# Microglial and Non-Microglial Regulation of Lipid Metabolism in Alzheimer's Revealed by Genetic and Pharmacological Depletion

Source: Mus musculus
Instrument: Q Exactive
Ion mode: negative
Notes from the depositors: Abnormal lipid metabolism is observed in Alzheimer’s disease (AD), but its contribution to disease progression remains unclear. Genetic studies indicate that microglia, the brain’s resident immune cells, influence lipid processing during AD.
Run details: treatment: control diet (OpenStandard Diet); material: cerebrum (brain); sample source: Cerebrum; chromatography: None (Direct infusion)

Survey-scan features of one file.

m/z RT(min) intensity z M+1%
796.511 1.04 6.4e4 - -
908.637 1.04 6.2e4 - -
795.571 1.04 5.8e4 - -
843.431 1.05 1.7e5 - -
998.829 1.05 1.1e5 - -
722.338 1.05 9.6e4 - -
763.508 1.06 2.7e5 - -
886.604 1.06 2.4e5 - -
737.993 1.06 2.2e5 - -
892.615 1.06 2.2e5 1 51
728.557 1.06 2.0e5 - -
859.931 1.06 1.9e5 - -
778.573 1.06 1.9e5 1 46
773.993 1.06 1.9e5 - -
581.512 1.06 1.7e5 - -
742.536 1.06 1.7e5 1 52
760.985 1.06 1.7e5 - -
716.520 1.06 1.7e5 1 43
735.978 1.06 1.6e5 2 144
727.545 1.06 1.6e5 - -
795.442 1.06 1.5e5 1 49
700.524 1.06 1.4e5 - -
768.528 1.06 1.4e5 - -
861.592 1.06 1.3e5 - -
821.543 1.06 1.3e5 - -
710.372 1.06 1.1e5 - -
586.495 1.06 1.1e5 - -
559.471 1.06 1.1e5 - -
984.813 1.06 1.0e5 - -
639.460 1.06 1.0e5 - -
834.567 1.06 1.0e5 - -
723.514 1.06 9.7e4 - -
685.515 1.06 8.1e4 - -
718.401 1.06 7.7e4 - -
566.440 1.06 7.6e4 - -
783.930 1.06 7.5e4 - -
808.664 1.06 7.0e4 - -
711.365 1.06 6.5e4 - -
945.544 1.06 5.9e4 - -
784.510 1.06 5.6e4 - -
747.977 1.06 1.8e5 - -
767.935 1.06 1.3e5 - -
623.466 1.06 1.1e5 - -
751.502 1.06 8.1e4 - -
623.570 1.06 7.5e4 - -
651.405 1.06 7.3e4 - -
862.553 1.06 7.2e4 - -
599.362 1.06 6.3e4 - -
584.949 1.07 2.1e5 - -
818.531 1.07 8.3e4 - -
914.530 1.08 8.3e4 - -
575.315 1.08 6.1e4 - -
813.445 1.08 4.4e4 - -
565.537 1.09 7.0e4 - -
776.557 1.11 1.3e5 - -
623.526 1.11 6.8e4 - -
587.501 1.11 5.5e4 - -
990.921 1.12 1.7e5 - -
659.449 1.12 1.1e5 - -
762.999 1.12 7.7e4 - -
807.931 1.12 7.0e4 - -
692.444 1.12 6.9e4 - -
784.484 1.12 6.8e4 - -
662.338 1.12 6.3e4 - -
676.441 1.13 1.3e5 - -
726.499 1.13 1.1e5 - -
788.940 1.13 5.2e4 - -
617.945 1.13 2.4e5 - -
740.940 1.13 1.4e5 - -
917.924 1.13 7.3e4 - -
620.919 1.13 7.2e4 - -
683.306 1.13 7.0e4 - -
922.919 1.13 7.0e4 - -
613.090 1.13 6.8e4 - -
803.561 1.13 6.8e4 - -
595.913 1.13 6.4e4 - -
970.936 1.13 6.3e4 - -
819.515 1.13 6.1e4 - -
983.843 1.13 5.7e4 - -
993.925 1.13 5.5e4 - -
861.891 1.13 5.0e4 - -
624.952 1.14 2.4e5 - -
791.937 1.14 2.0e5 - -
575.956 1.14 1.8e5 - -
717.938 1.14 1.7e5 - -
817.932 1.14 1.5e5 - -
577.453 1.14 1.3e5 - -
678.402 1.14 1.0e5 - -
811.895 1.14 9.0e4 - -
784.985 1.14 7.9e4 - -
892.424 1.14 7.7e4 - -
906.924 1.14 7.7e4 - -
835.487 1.14 7.7e4 - -
806.529 1.14 7.6e4 - -
868.948 1.14 7.2e4 - -
668.444 1.14 7.1e4 - -
761.898 1.14 7.1e4 - -
988.841 1.14 6.5e4 - -
721.281 1.14 6.1e4 - -
911.558 1.14 6.0e4 3 108
601.360 1.14 5.9e4 - -
834.493 1.14 5.7e4 - -
728.903 1.14 5.6e4 - -
646.953 1.14 5.2e4 - -
774.495 1.14 5.0e4 - -
576.446 1.15 8.8e4 - -
688.947 1.15 4.2e4 - -
664.346 1.16 9.8e4 - -
723.978 1.16 7.5e4 - -
787.852 1.16 5.8e4 - -
781.531 1.17 6.2e4 - -
608.283 1.18 1.2e5 - -
579.276 1.18 1.0e5 - -
580.270 1.18 8.1e4 - -
742.441 1.18 7.6e4 - -
825.452 1.18 5.2e4 - -
867.929 1.19 9.6e4 - -
760.944 1.19 4.7e4 - -
585.451 1.20 5.7e4 - -
683.499 1.20 4.9e4 - -
728.511 1.20 3.8e4 - -
580.962 1.24 2.6e5 - -
976.781 1.24 1.7e5 - -
809.429 1.24 1.5e5 - -
780.948 1.24 1.2e5 - -
782.494 1.24 1.1e5 - -
567.272 1.24 9.2e4 - -
883.924 1.24 9.1e4 - -
656.941 1.24 8.5e4 - -
843.592 1.24 7.7e4 - -
826.675 1.24 7.6e4 - -
563.118 1.24 7.4e4 - -
966.915 1.24 7.3e4 - -
834.566 1.24 6.9e4 - -
958.790 1.24 6.6e4 - -
651.405 1.24 6.5e4 - -
862.555 1.24 6.4e4 - -
975.421 1.24 6.3e4 - -
818.531 1.24 6.3e4 - -
796.510 1.24 6.1e4 - -
911.558 1.24 6.1e4 - -
603.249 1.24 5.9e4 - -
727.443 1.24 5.9e4 - -
718.440 1.24 5.6e4 - -
747.495 1.24 5.5e4 - -
626.443 1.25 1.2e5 - -
660.551 1.25 8.8e4 - -
776.506 1.25 8.5e4 - -
601.950 1.25 8.1e4 - -
727.001 1.25 7.5e4 - -
802.405 1.25 7.1e4 - -
768.528 1.25 7.1e4 - -
798.643 1.26 8.0e4 - -
784.936 1.26 7.6e4 - -
685.543 1.26 7.5e4 - -
730.545 1.26 7.2e4 - -
819.486 1.26 6.2e4 - -
845.608 1.26 5.4e4 - -
596.469 1.26 4.3e4 - -
586.495 1.27 1.0e5 - -
998.829 1.27 9.9e4 - -
788.523 1.27 8.8e4 - -
804.573 1.27 6.4e4 - -
584.416 1.27 6.2e4 - -
874.605 1.27 6.0e4 - -
718.401 1.27 5.9e4 - -
861.592 1.27 5.5e4 - -
745.555 1.27 4.6e4 - -
772.526 1.28 2.4e5 - -
658.948 1.28 2.0e5 - -
564.534 1.28 1.9e5 1 34
609.451 1.28 9.6e4 - -
889.482 1.28 9.2e4 - -
838.539 1.28 8.7e4 - -
614.463 1.28 8.6e4 - -
615.375 1.28 7.8e4 - -
583.471 1.28 5.7e4 - -
590.949 1.29 1.9e5 - -
909.423 1.29 1.9e5 - -
739.507 1.29 1.1e5 - -
625.952 1.29 7.1e4 - -
856.568 1.29 5.5e4 - -
733.413 1.30 1.2e5 1 55
918.489 1.30 1.1e5 - -
591.476 1.30 1.1e5 - -
861.891 1.30 9.6e4 - -
723.476 1.30 9.0e4 - -
829.461 1.30 8.4e4 - -
917.925 1.30 8.3e4 - -
793.937 1.30 7.8e4 - -
752.846 1.30 7.5e4 - -
722.338 1.30 7.4e4 - -
779.576 1.30 6.2e4 - -
599.362 1.30 5.9e4 - -
660.950 1.30 5.8e4 - -
856.927 1.31 2.2e5 - -
704.406 1.31 1.1e5 - -
652.136 1.31 9.3e4 - -
976.924 1.31 8.9e4 - -
783.930 1.31 7.4e4 - -
795.515 1.31 6.8e4 - -
645.910 1.31 5.7e4 - -
940.923 1.31 5.4e4 - -
762.999 1.31 5.2e4 - -
840.932 1.32 9.8e4 - -
994.881 1.32 8.4e4 - -
757.935 1.32 6.6e4 - -
683.306 1.32 5.7e4 - -
646.953 1.32 5.5e4 - -
821.853 1.32 4.5e4 - -
575.944 1.33 2.6e5 - -
650.941 1.33 1.2e5 - -
720.857 1.33 1.1e5 - -
566.952 1.33 1.0e5 - -
778.899 1.33 7.4e4 - -
618.447 1.33 6.9e4 - -
579.276 1.33 6.8e4 - -
623.295 1.33 6.0e4 - -
567.948 1.33 1.8e5 - -
759.434 1.33 8.2e4 - -
578.912 1.33 5.8e4 - -
810.436 1.34 1.2e5 - -
807.931 1.34 7.9e4 - -
795.547 1.34 7.9e4 - -
975.420 1.34 7.1e4 - -
578.272 1.35 2.3e5 - -
756.934 1.35 1.5e5 - -
664.346 1.35 9.3e4 - -
563.118 1.35 7.7e4 - -
834.566 1.35 7.4e4 - -
774.527 1.35 6.2e4 - -
944.885 1.35 6.1e4 - -
580.270 1.35 5.8e4 - -
623.525 1.35 5.6e4 - -
643.381 1.36 2.7e5 - -
759.464 1.36 2.5e5 - -
834.581 1.36 2.4e5 - -
793.435 1.36 2.3e5 - -
741.941 1.36 2.1e5 - -
584.949 1.36 2.0e5 - -
874.928 1.36 1.5e5 - -
776.558 1.36 1.3e5 - -
789.475 1.36 1.3e5 - -
749.530 1.36 1.2e5 - -
728.902 1.36 1.0e5 - -
719.467 1.36 9.6e4 - -
850.521 1.36 9.4e4 - -
806.931 1.36 8.9e4 - -
780.527 1.36 8.3e4 - -
711.435 1.36 8.2e4 - -
843.933 1.36 7.8e4 - -
913.578 1.36 7.7e4 - -
719.397 1.36 7.6e4 - -
868.947 1.36 6.8e4 - -
587.344 1.36 6.4e4 - -
615.375 1.36 6.3e4 - -
672.878 1.36 5.6e4 - -
587.501 1.36 4.9e4 - -
860.541 1.36 4.9e4 - -
651.133 1.37 2.4e5 - -
703.402 1.37 2.3e5 - -
598.358 1.37 2.0e5 - -
812.540 1.37 1.9e5 - -
997.825 1.37 1.8e5 - -
726.437 1.37 1.7e5 2 113
700.524 1.37 1.3e5 - -
729.454 1.37 1.3e5 - -
557.308 1.37 1.3e5 - -
760.985 1.37 1.2e5 - -
857.928 1.37 1.1e5 - -
674.942 1.37 1.1e5 - -
770.503 1.37 9.2e4 - -
779.576 1.37 8.5e4 - -
625.952 1.37 8.4e4 - -
623.570 1.37 8.3e4 - -
807.548 1.37 7.4e4 - -
574.955 1.37 7.2e4 - -
751.503 1.37 6.4e4 - -
768.528 1.37 6.0e4 - -
880.509 1.37 5.2e4 - -
743.540 1.37 5.2e4 - -
643.445 1.38 2.4e5 - -
560.453 1.38 2.1e5 - -
627.450 1.38 1.1e5 - -
760.944 1.38 7.9e4 - -
925.426 1.38 6.5e4 - -
612.097 1.38 6.0e4 - -
669.456 1.38 5.5e4 - -
938.808 1.38 5.2e4 - -
870.619 1.38 5.0e4 3 133
675.398 1.39 6.4e4 - -
828.896 1.39 5.9e4 - -
874.605 1.39 5.5e4 - -
742.441 1.40 6.4e4 - -
723.977 1.40 8.7e4 - -
642.448 1.41 7.2e4 - -
784.985 1.41 5.2e4 - -
906.924 1.44 5.8e4 - -
617.329 1.44 4.3e4 - -
651.405 1.46 4.5e4 - -
793.936 1.46 3.5e4 - -
684.539 1.47 1.8e5 - -
801.403 1.47 1.7e5 1 38
911.888 1.47 7.3e4 - -
808.664 1.47 7.0e4 - -
575.315 1.47 6.5e4 - -
595.913 1.47 6.3e4 - -
916.919 1.47 5.9e4 - -
718.401 1.47 5.4e4 - -
572.429 1.47 5.1e4 - -
862.555 1.47 4.4e4 - -
646.952 1.47 3.8e4 - -
944.541 1.48 1.8e5 - -
861.231 1.48 1.5e5 - -
703.192 1.48 1.4e5 - -
808.568 1.48 1.3e5 - -
760.468 1.48 1.1e5 - -
798.644 1.48 1.1e5 - -
722.339 1.48 8.9e4 - -
614.462 1.48 6.5e4 - -
730.545 1.48 6.2e4 - -
783.435 1.48 5.0e4 - -
856.508 1.48 5.0e4 - -
915.595 1.48 4.8e4 - -
790.478 1.48 4.4e4 - -
834.568 1.51 5.9e4 - -
876.620 1.52 8.2e4 - -
713.492 1.52 7.6e4 - -
892.643 1.52 7.1e4 - -
586.494 1.52 6.0e4 - -
550.518 1.52 5.2e4 - -
812.542 1.53 2.0e5 - -
794.545 1.53 1.9e5 1 38
659.548 1.53 1.3e5 - -
809.430 1.53 1.2e5 - -
950.921 1.53 1.1e5 - -
739.169 1.53 8.4e4 - -
725.993 1.53 6.7e4 2 120
943.801 1.53 6.5e4 - -
723.978 1.53 6.1e4 - -
664.425 1.53 5.8e4 - -
655.419 1.53 5.7e4 - -
826.676 1.53 5.2e4 - -
759.977 1.53 4.7e4 - -
558.953 1.54 2.2e5 - -
909.927 1.54 1.7e5 - -
760.484 1.54 1.1e5 - -
921.847 1.54 9.8e4 - -
585.451 1.54 6.7e4 - -
784.484 1.54 6.5e4 2 75
856.568 1.54 5.8e4 - -
979.130 1.54 5.5e4 - -
651.946 1.54 5.4e4 - -
588.322 1.54 4.7e4 - -
826.431 1.54 2.3e5 - -
957.921 1.54 1.4e5 - -
892.424 1.54 1.1e5 - -
806.931 1.54 6.6e4 - -
718.440 1.54 6.0e4 - -
850.520 1.54 5.9e4 - -
711.901 1.54 5.8e4 - -
825.434 1.54 5.8e4 - -
551.954 1.54 5.0e4 - -
809.935 1.55 2.6e5 - -
641.946 1.55 2.3e5 - -
578.273 1.55 2.2e5 - -
876.428 1.55 2.1e5 - -
959.420 1.55 1.9e5 - -
634.946 1.55 1.7e5 - -
942.422 1.55 1.5e5 - -
859.426 1.55 1.5e5 1 49
992.416 1.55 1.5e5 - -
708.943 1.55 1.4e5 - -
575.955 1.55 1.3e5 - -
678.906 1.55 1.2e5 - -
576.447 1.55 9.6e4 - -
608.283 1.55 8.7e4 - -
994.881 1.55 8.5e4 - -
875.430 1.55 8.1e4 - -
809.571 1.55 7.3e4 - -
567.533 1.55 7.0e4 - -
617.355 1.55 6.2e4 - -
733.934 1.55 5.8e4 - -
818.434 1.55 5.1e4 - -
876.585 1.55 4.8e4 - -
758.495 1.55 4.5e4 - -
966.915 1.56 8.5e4 - -
906.924 1.56 6.8e4 - -
807.547 1.56 6.6e4 - -
691.526 1.56 6.4e4 - -
861.593 1.56 6.1e4 - -
635.448 1.56 6.0e4 - -
775.437 1.56 4.7e4 - -
645.387 1.59 4.6e4 - -
675.398 1.60 5.9e4 - -
760.440 1.61 1.3e5 - -
564.278 1.61 8.3e4 - -
838.539 1.61 7.7e4 - -
574.955 1.61 6.4e4 - -
768.528 1.61 6.3e4 - -
